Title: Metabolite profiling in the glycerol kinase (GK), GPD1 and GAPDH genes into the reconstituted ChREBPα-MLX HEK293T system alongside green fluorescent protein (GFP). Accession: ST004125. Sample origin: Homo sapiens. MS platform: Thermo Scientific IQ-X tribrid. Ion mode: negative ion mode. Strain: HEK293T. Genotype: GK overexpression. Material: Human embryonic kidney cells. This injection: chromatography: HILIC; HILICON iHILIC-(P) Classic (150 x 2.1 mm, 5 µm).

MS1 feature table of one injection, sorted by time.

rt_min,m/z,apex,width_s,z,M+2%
1.49,227.165,2.1e5,4,-,-
1.49,236.861,2.0e5,4,-,-
1.49,72.970,1.9e5,4,-,-
1.49,229.181,1.7e5,6,-,-
1.49,198.905,1.7e5,4,-,-
1.49,249.113,1.6e5,4,-,-
1.49,255.160,1.5e5,4,-,-
1.49,276.853,1.5e5,4,-,-
1.49,96.960,1.5e5,4,-,-
1.49,285.207,1.4e5,4,-,-
1.49,154.915,1.4e5,4,-,-
1.49,299.186,1.4e5,6,-,-
1.49,135.945,1.4e5,15,-,-
1.49,243.160,1.2e5,4,-,-
1.49,165.056,1.1e5,4,-,-
1.49,115.004,1.1e5,4,-,-
1.49,283.155,1.1e5,6,-,-
1.49,75.009,1.0e5,4,-,-
1.49,118.958,1.0e5,4,-,-
1.49,297.134,9.9e4,12,-,-
1.49,191.071,9.9e4,4,-,-
1.49,269.176,9.9e4,4,-,-
1.49,166.957,9.8e4,4,-,-
1.49,144.975,9.5e4,4,-,-
1.49,313.166,9.4e4,12,-,-
1.49,247.082,8.6e4,4,-,-
1.49,281.139,8.6e4,4,-,-
1.49,165.019,8.5e4,6,-,-
1.49,297.171,8.3e4,4,-,-
1.49,267.124,7.9e4,10,-,-
1.49,197.155,7.8e4,4,-,-
1.49,169.098,7.4e4,12,-,-
1.49,271.191,7.1e4,6,-,-
1.49,227.201,6.9e4,4,-,-
1.49,223.097,6.5e4,6,-,-
1.49,73.029,6.3e4,6,-,-
1.49,225.150,6.1e4,4,-,-
1.49,111.009,5.5e4,6,-,-
1.49,137.940,5.4e4,6,-,-
1.49,311.150,4.8e4,19,-,-
1.49,327.217,4.8e4,4,-,-
1.49,267.160,4.6e4,4,-,-
1.49,325.165,4.4e4,6,-,-
1.49,154.998,3.9e4,4,-,-
1.49,122.025,3.8e4,4,-,-
1.49,257.176,3.8e4,10,-,-
1.49,116.035,3.4e4,4,-,-
1.49,251.092,3.3e4,16,-,-
1.49,295.119,3.2e4,19,-,-
1.49,339.145,3.0e4,16,-,-
1.49,341.197,2.9e4,6,-,-
1.49,265.108,2.7e4,6,-,-
1.49,309.134,2.7e4,19,-,-
1.49,295.155,2.7e4,22,-,-
1.49,371.171,2.6e4,8,-,-
1.49,323.150,2.5e4,16,-,-
1.49,223.134,2.2e4,8,-,-
1.49,279.124,2.1e4,6,-,-
1.51,156.103,2.1e5,6,-,-
1.51,227.129,1.6e5,12,-,-
1.51,199.134,1.6e5,6,-,-
1.51,178.027,1.2e5,6,-,-
1.51,211.134,1.1e5,6,-,-
1.51,167.108,9.6e4,12,-,-
1.51,87.045,9.4e4,6,-,-
1.51,498.289,8.4e4,6,-,-
1.51,183.139,7.4e4,6,-,-
1.51,259.155,7.1e4,10,-,-
1.51,169.123,6.9e4,10,-,-
1.51,191.108,4.4e4,6,-,-
1.53,201.113,2.0e5,12,-,-
1.53,163.076,1.3e5,5,-,-
1.53,239.129,1.1e5,10,-,-
1.53,211.061,9.5e4,10,-,-
1.53,287.223,8.8e4,10,-,-
1.53,125.024,4.5e4,7,-,-
1.53,154.063,3.7e4,5,-,-
1.56,169.014,1.1e5,7,-,-
1.56,149.108,3.7e4,9,-,-
1.58,172.991,1.9e5,7,-,-
1.58,722.513,1.4e5,6,1,-
1.58,748.528,1.1e5,6,-,-
1.58,746.513,9.2e4,6,-,-
1.58,197.045,8.2e4,6,-,-
1.58,277.165,6.2e4,9,-,-
1.58,178.087,5.6e4,6,-,-
1.58,168.996,4.7e4,7,-,-
1.58,239.059,4.4e4,9,-,-
1.61,167.071,2.0e5,9,-,-
1.61,273.098,1.9e5,9,-,-
1.61,714.508,1.8e5,6,-,-
1.61,275.113,1.8e5,21,-,-
1.61,201.149,1.7e5,6,-,-
1.61,764.523,1.7e5,6,1,-
1.61,229.072,1.7e5,7,-,-
1.61,134.894,1.6e5,9,-,-
1.61,155.108,1.6e5,9,-,-
1.61,287.113,1.5e5,24,-,-
1.61,218.049,1.5e5,7,-,-
1.61,621.303,1.5e5,6,-,-
1.61,205.108,1.4e5,6,-,-
1.61,269.103,1.4e5,15,-,-
1.61,186.077,1.4e5,7,-,-
1.61,225.113,1.3e5,19,1,-
1.61,742.539,1.3e5,6,-,-
1.61,299.150,1.3e5,6,-,-
1.61,301.129,1.3e5,16,-,-
1.61,142.087,1.3e5,6,-,-
1.61,245.139,1.3e5,12,-,-
1.61,359.171,1.3e5,6,-,-
1.61,219.087,1.3e5,4,-,-
1.61,283.119,1.2e5,16,-,-
1.61,80.965,1.1e5,7,-,-
1.61,315.145,1.1e5,27,-,-
1.61,271.155,1.1e5,7,-,-
1.61,101.024,1.1e5,13,-,-
1.61,225.077,1.1e5,13,-,-
1.61,253.108,1.1e5,12,-,-
1.61,738.508,9.9e4,4,-,-
1.61,174.059,9.5e4,7,-,-
1.61,583.256,9.3e4,6,-,-
1.61,269.139,9.3e4,12,-,-
1.61,241.072,9.1e4,9,-,-
1.61,85.029,9.0e4,7,-,-
1.61,259.082,8.9e4,16,-,-
1.61,287.150,8.5e4,27,-,-
1.61,303.145,8.4e4,21,-,-
1.61,297.171,8.3e4,9,-,-
1.61,317.160,8.2e4,16,-,-
1.61,203.056,8.0e4,6,-,-
1.61,285.098,7.8e4,6,-,-
1.61,125.061,7.5e4,6,-,-
1.61,331.176,7.5e4,9,-,-
1.61,118.051,7.4e4,15,-,-
1.61,181.087,7.2e4,9,-,-
1.61,197.118,7.2e4,9,-,-
1.61,137.097,7.1e4,12,-,-
1.61,73.029,7.0e4,9,-,-
1.61,327.145,6.8e4,12,-,-
1.61,395.257,6.8e4,6,-,-
1.61,313.129,6.7e4,21,-,-
1.61,195.102,6.7e4,10,-,-
1.61,235.082,6.6e4,6,-,-
1.61,181.123,6.4e4,7,-,-
1.61,766.538,6.4e4,6,-,-
1.61,277.129,6.3e4,9,-,-
1.61,281.248,6.3e4,6,-,-
1.61,299.113,6.1e4,19,-,-
1.61,281.103,5.7e4,12,-,-
1.61,329.124,5.6e4,6,-,-
1.61,205.160,5.6e4,9,-,-
1.61,136.892,5.5e4,7,-,-
1.61,305.124,5.5e4,6,-,-
1.61,165.041,5.5e4,6,-,-
1.61,297.098,5.2e4,13,-,-
1.61,347.171,5.0e4,9,-,-
1.61,195.066,4.9e4,12,-,-
1.61,311.114,4.9e4,12,-,-
1.61,155.035,4.8e4,9,-,-
1.61,303.109,4.5e4,16,-,-
1.61,357.155,4.5e4,7,-,-
1.61,267.053,4.5e4,12,-,-
1.61,212.075,4.4e4,12,-,-
1.61,343.212,4.4e4,12,-,-
1.61,341.160,4.2e4,22,-,-
1.61,315.217,4.2e4,6,-,-
1.61,301.202,4.1e4,18,-,-
1.61,345.155,3.9e4,31,-,-
1.61,154.087,3.9e4,15,-,-
1.61,209.082,3.8e4,24,-,-
1.61,237.077,3.8e4,13,-,-
1.61,329.197,3.8e4,6,-,-
1.61,271.082,3.7e4,16,-,-
1.61,327.181,3.7e4,31,-,-
1.61,355.140,3.7e4,6,-,-
1.61,357.192,3.4e4,25,-,-
1.61,343.140,3.4e4,12,-,-
1.61,267.087,3.3e4,12,-,-
1.61,217.144,3.3e4,12,-,-
1.61,373.187,3.3e4,13,-,-
1.61,355.176,3.2e4,12,-,-
1.61,273.171,3.2e4,22,-,-
1.61,333.155,3.2e4,15,-,-
1.61,343.176,3.1e4,28,-,-
1.61,325.129,3.0e4,16,-,-
1.61,179.071,2.9e4,16,-,-
1.61,157.062,2.8e4,84,-,-
1.61,315.108,2.7e4,16,-,-
1.61,341.124,2.6e4,9,-,-
1.61,225.090,2.6e4,7,-,-
1.61,303.181,2.5e4,10,-,-
1.61,345.192,2.4e4,10,-,-
1.61,127.051,2.4e4,75,-,-
1.61,371.207,2.3e4,16,-,-
1.61,151.113,2.3e4,9,-,-
1.61,333.192,2.2e4,9,-,-
1.61,319.140,2.0e4,10,-,-
1.63,242.176,2.2e5,6,-,-
1.63,137.024,1.1e5,7,-,-
1.63,374.245,7.0e4,6,-,-
1.63,165.092,2.5e4,30,-,-
1.63,235.170,2.4e4,9,-,-
1.66,219.124,9.0e4,9,-,-
1.66,142.100,5.2e4,9,-,-
1.68,183.102,2.0e5,13,1,-
1.68,153.092,1.6e5,9,-,-
1.68,663.291,1.6e5,7,1,-
1.68,197.082,1.3e5,21,-,-
1.68,171.012,1.2e5,6,-,-
1.68,123.045,1.1e5,7,-,-
1.68,233.103,1.1e5,9,-,-
1.68,204.033,1.1e5,6,-,-
1.68,302.107,8.9e4,6,-,-
1.68,448.307,7.8e4,6,-,-
1.68,160.044,7.6e4,6,-,-
1.68,167.035,6.8e4,10,-,-
1.68,203.129,5.7e4,18,-,-
1.68,569.273,5.5e4,6,1,-
1.68,229.156,4.5e4,6,-,-
1.68,135.092,4.2e4,6,-,-
1.68,139.007,4.0e4,6,-,-
1.68,358.198,3.9e4,6,-,-
1.68,170.082,3.4e4,10,-,-
1.68,273.088,3.2e4,6,-,-
1.68,245.067,3.1e4,19,-,-
1.68,263.113,1.9e4,6,-,-
1.68,339.181,1.7e4,7,-,-
1.68,179.108,1.7e4,9,-,-
1.68,293.176,1.5e4,36,-,-
1.68,299.161,1.4e4,9,-,-
1.71,189.113,1.6e5,9,-,-
1.71,844.569,6.0e4,6,-,-
1.71,699.496,4.0e4,9,1,-
1.71,330.135,3.1e4,10,-,-
1.71,801.576,3.0e4,10,-,-
1.73,190.054,1.5e5,6,-,-
1.73,790.523,7.0e4,7,-,-
1.73,671.465,5.6e4,7,1,-
1.73,778.559,5.0e4,7,1,-
1.73,806.554,3.2e4,7,1,-
1.73,776.544,3.1e4,7,-,-
1.73,326.208,2.7e4,7,-,-
1.73,179.038,2.6e4,6,-,-
1.73,673.479,2.5e4,6,-,-
1.73,816.539,2.2e4,6,-,-
1.73,137.037,1.7e4,9,-,-
1.76,764.507,1.2e5,7,1,-
1.76,205.108,1.2e5,7,-,-
1.76,766.522,1.0e5,9,1,-
1.76,158.118,8.0e4,6,-,-
1.76,317.126,7.4e4,10,-,-
1.76,125.097,6.8e4,16,-,-
1.76,261.098,5.9e4,28,-,-
1.76,141.056,5.5e4,16,-,-
1.76,154.014,5.1e4,6,-,-
1.76,165.041,4.6e4,9,-,-
1.76,147.045,4.5e4,6,-,-
1.76,191.092,3.8e4,12,-,-
1.76,773.544,3.6e4,9,-,-
1.76,224.090,3.5e4,6,-,-
1.76,240.064,3.1e4,6,-,-
1.76,635.260,3.0e4,10,-,-
1.76,287.186,3.0e4,15,-,-
1.76,417.213,1.6e4,6,-,-
1.78,231.124,2.0e5,7,-,-
1.78,99.045,1.5e5,21,-,-
1.78,291.145,1.1e5,12,-,-
1.78,738.492,8.0e4,7,1,-
1.78,141.092,7.1e4,10,-,-
1.78,249.124,6.9e4,6,-,-
1.78,130.087,6.3e4,57,-,-
1.78,123.081,5.0e4,12,-,-
1.78,153.056,4.8e4,21,-,-
1.78,159.030,4.0e4,9,-,-
1.78,314.172,3.4e4,7,-,-
1.78,177.023,2.6e4,6,-,-
1.78,144.012,2.5e4,6,-,-
1.78,177.077,2.4e4,7,-,-
1.78,125.900,2.1e4,43,-,-
1.78,110.025,1.9e4,63,-,-
1.81,185.045,1.3e5,12,-,-
1.81,172.098,1.1e5,7,-,-
1.81,257.120,4.6e4,12,-,-
1.81,99.081,2.8e4,24,-,-
1.81,95.050,2.8e4,25,-,-
1.81,132.868,2.7e4,25,-,-
1.81,138.020,2.6e4,18,-,-
1.81,140.072,2.5e4,31,-,-
1.81,387.202,2.1e4,9,-,-
1.81,139.040,2.0e4,28,-,-
1.81,139.897,1.3e4,57,-,-
1.83,176.021,1.8e5,6,2,-
1.83,464.314,8.1e4,7,-,-
1.83,391.005,6.7e4,6,-,-
1.83,375.031,5.8e4,7,-,-
1.86,178.027,2.2e5,6,2,-
1.86,259.155,2.0e5,9,1,-
1.86,763.560,1.9e5,6,1,-
1.86,243.124,1.7e5,12,1,-
1.86,217.072,1.6e5,16,-,-
1.86,462.299,1.6e5,6,-,-
1.86,183.066,1.6e5,19,-,-
1.86,161.082,1.4e5,7,-,-
1.86,761.545,1.2e5,4,1,-
1.86,415.067,1.2e5,6,-,-
1.86,285.134,1.2e5,9,-,-
1.86,265.148,1.1e5,18,1,-
1.86,237.124,1.1e5,76,-,-
1.86,329.160,9.4e4,7,-,-
1.86,315.181,9.3e4,15,1,-
1.86,257.176,8.7e4,6,-,-
1.86,219.124,8.4e4,7,-,-
1.86,301.166,7.1e4,12,-,-
1.86,524.278,7.1e4,4,-,-
1.86,270.812,6.0e4,73,-,-
1.86,183.033,5.4e4,7,-,-
1.86,114.936,5.0e4,25,-,-
1.86,128.084,4.6e4,6,-,-
1.86,129.019,4.6e4,10,-,-
1.86,235.082,4.0e4,12,-,-
1.86,295.807,4.0e4,15,-,-
1.86,137.061,3.9e4,24,-,-
1.86,130.931,3.5e4,28,-,-
1.86,207.030,3.5e4,6,-,-
1.86,207.066,3.1e4,10,-,-
1.86,184.098,2.9e4,10,-,-
1.86,293.161,2.8e4,9,-,-
1.86,239.140,2.8e4,70,-,-
1.86,317.197,2.7e4,19,-,-
1.86,330.149,2.6e4,6,-,-
1.86,116.934,2.5e4,16,-,-
1.86,303.181,2.4e4,15,-,-
1.86,238.108,2.3e4,51,-,-
1.86,181.050,2.2e4,9,-,-
1.86,141.019,2.1e4,13,-,-
1.86,140.046,2.1e4,85,-,-
1.86,95.025,2.1e4,64,-,-
1.86,372.156,1.9e4,7,-,-
1.86,303.218,1.8e4,7,-,-
1.86,132.929,1.8e4,16,-,-
1.86,124.040,1.8e4,70,-,-
1.86,134.865,1.7e4,16,-,-
1.86,154.051,1.6e4,10,-,-
1.86,99.020,1.5e4,38,-,-
1.86,226.108,1.4e4,6,-,-
1.86,162.982,1.4e4,32,-,-
1.86,308.187,1.3e4,19,-,-
1.88,480.309,2.2e5,6,1,-
1.88,83.991,2.0e5,6,-,-
1.88,74.025,1.8e5,10,-,-
1.88,500.278,1.6e5,7,-,-
1.88,250.072,1.6e5,9,-,-
1.88,184.061,1.3e5,10,-,-
1.88,137.028,1.3e5,6,-,-
1.88,134.895,1.0e5,22,-,-
1.88,241.125,9.8e4,6,-,-
1.88,158.046,9.2e4,12,-,-
1.88,229.144,8.7e4,9,-,-
1.88,300.156,7.9e4,7,-,-
1.88,150.056,6.1e4,7,-,-
1.88,114.020,6.1e4,10,-,-
1.88,206.082,5.9e4,10,-,-
1.88,151.040,5.6e4,10,-,-
1.88,123.902,5.1e4,25,-,-
1.88,86.025,3.5e4,15,-,-
1.88,103.040,3.3e4,21,-,-
1.88,109.066,3.1e4,18,-,-
1.88,293.150,2.7e4,7,-,-
1.88,109.029,2.2e4,16,-,-
1.88,109.942,1.9e4,25,-,-
1.88,249.134,1.3e4,9,-,-
1.91,113.061,1.9e5,10,-,-
1.91,234.044,1.8e5,7,-,-
1.91,275.104,1.1e5,7,-,-
1.91,113.024,1.0e5,7,-,-
1.91,103.004,6.5e4,12,-,-
1.91,140.035,4.2e4,9,-,-
1.93,243.087,1.7e5,27,1,-
1.93,243.104,1.5e5,4,-,-
1.93,200.056,1.3e5,7,-,-
1.93,124.991,1.1e5,6,-,-
1.93,175.097,8.6e4,12,-,-
1.93,149.028,8.3e4,6,-,-
1.93,158.028,6.1e4,10,-,-
1.93,193.087,4.8e4,9,-,-
1.93,289.140,3.8e4,6,-,-
1.93,476.278,3.8e4,6,-,-
1.93,107.050,2.5e4,9,-,-
1.93,285.115,2.3e4,6,-,-
1.93,82.030,2.0e4,51,-,-
1.93,84.009,1.8e4,12,-,-
1.93,94.030,1.8e4,52,-,-
1.93,88.004,1.8e4,22,-,-
1.93,256.236,1.3e4,54,-,-
1.93,356.183,1.3e4,13,-,-
1.96,273.134,2.2e5,28,1,-
1.96,187.061,2.1e5,12,1,-
1.96,98.061,1.2e5,6,-,-
1.96,91.030,1.2e5,58,-,-
1.96,189.077,1.1e5,21,-,-
